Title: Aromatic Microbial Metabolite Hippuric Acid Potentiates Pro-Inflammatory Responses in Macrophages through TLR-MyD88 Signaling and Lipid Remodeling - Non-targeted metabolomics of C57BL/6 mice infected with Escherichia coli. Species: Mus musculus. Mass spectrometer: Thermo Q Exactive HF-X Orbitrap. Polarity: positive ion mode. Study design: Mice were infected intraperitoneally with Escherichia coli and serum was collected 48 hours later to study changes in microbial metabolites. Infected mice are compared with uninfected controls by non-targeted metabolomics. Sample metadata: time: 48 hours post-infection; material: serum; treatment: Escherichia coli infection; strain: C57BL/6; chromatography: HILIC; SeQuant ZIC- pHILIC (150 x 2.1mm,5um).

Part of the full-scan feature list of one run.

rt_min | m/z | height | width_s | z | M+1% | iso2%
6.97 | 332.1709 | 1.2e6 | 11 | 1 | 21 | -
6.97 | 416.1856 | 4.7e5 | 11 | - | - | -
6.97 | 212.0708 | 4.0e5 | 53 | - | - | -
6.97 | 161.0965 | 3.3e5 | 45 | - | - | -
6.97 | 125.1077 | 3.2e5 | 26 | - | - | -
6.99 | 114.0917 | 6.0e6 | 7 | - | - | -
6.99 | 212.0902 | 1.4e6 | 27 | - | - | -
6.99 | 267.0593 | 9.6e5 | 12 | - | - | -
6.99 | 170.0605 | 6.7e5 | 12 | - | - | -
6.99 | 122.0716 | 3.2e5 | 10 | - | - | -
7.01 | 245.0773 | 5.9e6 | 12 | 1 | 8 | -
7.01 | 209.0562 | 1.7e6 | 12 | - | - | -
7.01 | 212.0906 | 1.3e6 | 16 | - | - | -
7.01 | 81.0450 | 7.4e5 | 10 | - | - | -
7.01 | 160.0971 | 5.0e5 | 11 | - | - | -
7.01 | 206.0950 | 4.3e5 | 12 | - | - | -
7.01 | 179.0456 | 4.3e5 | 12 | - | - | -
7.01 | 188.0658 | 3.4e5 | 8 | - | - | -
7.01 | 133.0862 | 3.1e5 | 9 | - | - | -
7.01 | 206.1391 | 3.1e5 | 18 | - | - | -
7.01 | 143.0732 | 2.8e5 | 14 | - | - | -
7.03 | 496.3407 | 3.7e6 | 9 | - | - | -
7.03 | 146.0604 | 2.7e6 | 12 | 1 | 11 | -
7.03 | 227.0796 | 2.1e6 | 15 | 1 | 16 | -
7.03 | 118.0655 | 1.7e6 | 11 | - | - | -
7.03 | 159.0921 | 1.4e6 | 12 | - | - | -
7.03 | 409.1878 | 1.2e6 | 9 | 1 | 22 | -
7.03 | 132.0812 | 1.1e6 | 12 | - | - | -
7.03 | 202.1807 | 7.8e5 | 68 | - | - | -
7.03 | 155.0455 | 7.3e5 | 14 | - | - | -
7.03 | 174.1606 | 3.4e5 | 17 | - | - | -
7.03 | 188.0921 | 2.9e5 | 10 | - | - | -
7.05 | 189.0744 | 6.1e6 | 9 | - | - | -
7.05 | 135.1019 | 4.8e6 | 79 | - | - | -
7.05 | 172.1336 | 2.3e6 | 156 | - | - | -
7.05 | 51.2737 | 5.7e5 | 12 | - | - | -
7.05 | 51.2740 | 4.4e5 | 12 | - | - | -
7.05 | 243.0536 | 4.1e5 | 16 | - | - | -
7.05 | 426.1876 | 3.2e5 | 12 | - | - | -
7.06 | 144.0812 | 1.6e6 | 12 | 1 | 14 | -
